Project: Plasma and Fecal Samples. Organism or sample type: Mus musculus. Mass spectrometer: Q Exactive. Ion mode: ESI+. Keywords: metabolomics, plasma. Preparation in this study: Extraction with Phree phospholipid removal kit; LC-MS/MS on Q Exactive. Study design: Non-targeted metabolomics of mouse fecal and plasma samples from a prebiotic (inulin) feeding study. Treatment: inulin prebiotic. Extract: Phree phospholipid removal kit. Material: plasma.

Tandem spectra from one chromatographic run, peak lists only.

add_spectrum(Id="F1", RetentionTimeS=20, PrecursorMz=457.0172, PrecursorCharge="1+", mzs=[132.0036, 138.0531, 199.9912, 203.0770, 204.0248, 269.0491, 279.0571, 287.0592, 337.0624, 359.0442], intensities=[3.7, 3.1, 3.9, 3.5, 10.7, 15.3, 6.2, 6.7, 100.0, 85.6])

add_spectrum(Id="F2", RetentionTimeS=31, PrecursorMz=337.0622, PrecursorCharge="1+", mzs=[132.0036, 138.0526, 149.0189, 175.0459, 203.0771, 204.0245, 217.0572, 279.0573, 317.0565, 337.0619], intensities=[11.8, 6.9, 10.5, 5.8, 7.2, 22.2, 4.9, 14.4, 6.4, 100.0])

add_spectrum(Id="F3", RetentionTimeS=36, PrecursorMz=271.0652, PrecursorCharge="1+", mzs=[135.0032, 179.0067, 183.0384, 196.0336, 211.0328, 222.0124, 254.0387], intensities=[100.0, 31.9, 3.5, 9.0, 13.5, 11.4, 30.2])

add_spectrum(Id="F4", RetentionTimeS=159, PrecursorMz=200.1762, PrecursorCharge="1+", mzs=[88.9691, 90.9772, 107.9510, 125.9614, 128.9511, 135.9456, 146.9616, 153.9562, 158.9615, 176.9808], intensities=[23.5, 9.0, 9.9, 9.5, 100.0, 32.4, 54.9, 17.1, 37.4, 19.0])

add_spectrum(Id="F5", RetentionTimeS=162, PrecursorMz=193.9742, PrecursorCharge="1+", mzs=[108.9616, 111.9690, 126.1156, 135.0447, 141.9704, 151.0118, 153.0277, 169.0224, 170.9734, 171.0381], intensities=[11.7, 21.8, 14.4, 19.7, 11.0, 12.8, 81.8, 17.3, 18.0, 100.0])

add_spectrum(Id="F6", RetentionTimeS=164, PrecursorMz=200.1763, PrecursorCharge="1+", mzs=[88.9691, 90.9772, 107.9510, 125.9615, 128.9511, 135.9456, 146.9615, 153.9560, 158.9615, 176.9810], intensities=[20.3, 8.8, 11.1, 10.3, 100.0, 30.6, 56.0, 19.4, 36.6, 18.3])

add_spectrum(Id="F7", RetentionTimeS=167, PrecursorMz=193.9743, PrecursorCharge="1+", mzs=[108.9618, 111.9688, 135.0445, 141.9708, 151.0124, 153.0276, 169.0224, 170.9585, 170.9736, 171.0381], intensities=[10.4, 22.3, 18.2, 14.3, 12.4, 82.0, 17.6, 9.5, 19.1, 100.0])

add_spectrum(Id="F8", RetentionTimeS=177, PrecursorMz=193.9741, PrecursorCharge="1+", mzs=[111.9688, 129.9793, 135.0444, 141.9706, 151.0113, 153.0276, 153.0406, 169.0225, 170.9732, 171.0380], intensities=[28.6, 13.8, 19.7, 10.3, 10.4, 80.9, 12.1, 19.1, 16.6, 100.0])

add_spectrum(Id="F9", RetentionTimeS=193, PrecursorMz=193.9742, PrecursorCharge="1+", mzs=[108.9614, 111.9686, 129.9793, 135.0445, 141.9708, 153.0276, 153.0408, 169.0224, 170.9733, 171.0380], intensities=[10.6, 21.8, 10.9, 14.8, 10.0, 78.0, 18.4, 18.0, 22.0, 100.0])

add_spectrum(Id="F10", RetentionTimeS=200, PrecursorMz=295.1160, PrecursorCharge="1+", mzs=[90.9773, 95.0860, 97.1017, 158.9644, 207.0996, 226.9512, 245.2270, 249.1093, 277.2170, 295.1157], intensities=[63.0, 2.7, 2.0, 27.9, 13.7, 4.9, 2.6, 3.0, 2.2, 100.0])

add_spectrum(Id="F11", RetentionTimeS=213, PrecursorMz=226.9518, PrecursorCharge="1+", mzs=[90.9773, 91.0549, 92.0581, 158.9643], intensities=[100.0, 5.5, 5.1, 10.4])

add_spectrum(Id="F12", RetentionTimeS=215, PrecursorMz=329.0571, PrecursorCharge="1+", mzs=[91.0548, 264.8734, 282.8839, 288.0306, 304.0248, 306.0412, 329.0580], intensities=[12.2, 7.5, 3.4, 65.2, 3.5, 100.0, 7.3])

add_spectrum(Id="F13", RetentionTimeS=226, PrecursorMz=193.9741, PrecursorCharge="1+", mzs=[108.9618, 111.9688, 129.9794, 130.0171, 135.0443, 153.0276, 153.0407, 169.0222, 170.9735, 171.0381], intensities=[14.8, 37.1, 12.8, 12.0, 23.7, 71.3, 18.0, 16.5, 19.2, 100.0])

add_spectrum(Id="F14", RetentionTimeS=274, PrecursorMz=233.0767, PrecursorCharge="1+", mzs=[116.9154, 164.9196, 174.9525, 215.0707, 215.0893, 233.0766], intensities=[1.7, 3.8, 2.3, 3.3, 15.1, 100.0])

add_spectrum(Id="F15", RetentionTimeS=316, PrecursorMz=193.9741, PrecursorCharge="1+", mzs=[111.9689, 129.9793, 130.0170, 135.0444, 153.0275, 153.0409, 169.0223, 170.9586, 170.9734, 171.0380], intensities=[52.0, 19.4, 22.4, 30.3, 65.3, 46.7, 20.8, 15.4, 23.1, 100.0])

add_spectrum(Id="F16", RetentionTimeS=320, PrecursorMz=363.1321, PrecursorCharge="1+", mzs=[90.9773, 99.0447, 158.9643, 226.9518, 269.1285, 291.1113, 319.1423, 363.1322], intensities=[61.5, 36.3, 38.2, 11.3, 12.4, 8.1, 5.5, 100.0])

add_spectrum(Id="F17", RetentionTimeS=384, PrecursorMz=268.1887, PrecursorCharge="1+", mzs=[90.9773, 136.0618, 158.9643, 172.0832, 204.0905, 221.9538, 226.9522, 227.0782, 245.0500, 268.1884], intensities=[68.5, 9.4, 25.1, 2.8, 3.5, 2.5, 2.8, 4.3, 2.8, 100.0])

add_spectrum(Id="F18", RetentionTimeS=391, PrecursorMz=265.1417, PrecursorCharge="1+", mzs=[91.0551, 92.0582, 117.0702, 118.0735, 128.9539, 135.0032, 140.8426, 182.9016, 234.1368, 265.1413], intensities=[2.1, 1.9, 2.4, 1.4, 1.8, 14.6, 1.3, 1.3, 5.3, 100.0])

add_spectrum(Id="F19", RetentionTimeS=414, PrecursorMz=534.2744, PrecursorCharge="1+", mzs=[411.2197, 429.2325, 447.2424, 465.2531, 483.2612, 488.2669, 493.2484, 511.2556], intensities=[8.2, 14.7, 46.5, 100.0, 4.9, 6.7, 15.8, 16.5])

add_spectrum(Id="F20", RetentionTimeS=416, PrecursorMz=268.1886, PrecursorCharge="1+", mzs=[90.9773, 136.0622, 158.9642, 227.0786, 250.1778, 268.1885], intensities=[47.4, 4.0, 15.3, 3.4, 86.4, 100.0])

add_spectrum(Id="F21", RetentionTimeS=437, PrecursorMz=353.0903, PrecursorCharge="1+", mzs=[80.9485, 90.9774, 107.0869, 157.9429, 158.9649, 308.0260, 312.1223, 353.0898], intensities=[24.8, 50.4, 12.6, 12.6, 15.5, 13.7, 17.0, 100.0])

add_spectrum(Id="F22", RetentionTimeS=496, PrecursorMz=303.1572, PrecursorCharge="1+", mzs=[90.9773, 215.2159, 220.9349, 238.9467, 248.1505, 303.1574], intensities=[56.3, 2.2, 13.2, 2.9, 2.3, 100.0])

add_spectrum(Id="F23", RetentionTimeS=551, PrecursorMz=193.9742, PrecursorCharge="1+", mzs=[108.9618, 111.9688, 129.9792, 130.0167, 135.0443, 153.0277, 153.0409, 154.0244, 170.9588, 171.0380], intensities=[11.1, 53.7, 20.7, 19.9, 38.5, 15.6, 100.0, 11.4, 13.7, 24.5])

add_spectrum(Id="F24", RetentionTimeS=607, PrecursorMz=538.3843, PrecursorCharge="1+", mzs=[245.1651, 261.1601, 262.1439, 289.1549, 290.1389, 317.1499, 335.1604, 347.2333, 391.2231, 403.2962], intensities=[63.6, 24.0, 16.7, 30.7, 53.3, 100.0, 74.6, 15.7, 20.3, 26.8])

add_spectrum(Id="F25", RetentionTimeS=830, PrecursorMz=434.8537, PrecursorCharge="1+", mzs=[90.9773, 220.9348, 288.9221], intensities=[100.0, 79.4, 34.1])
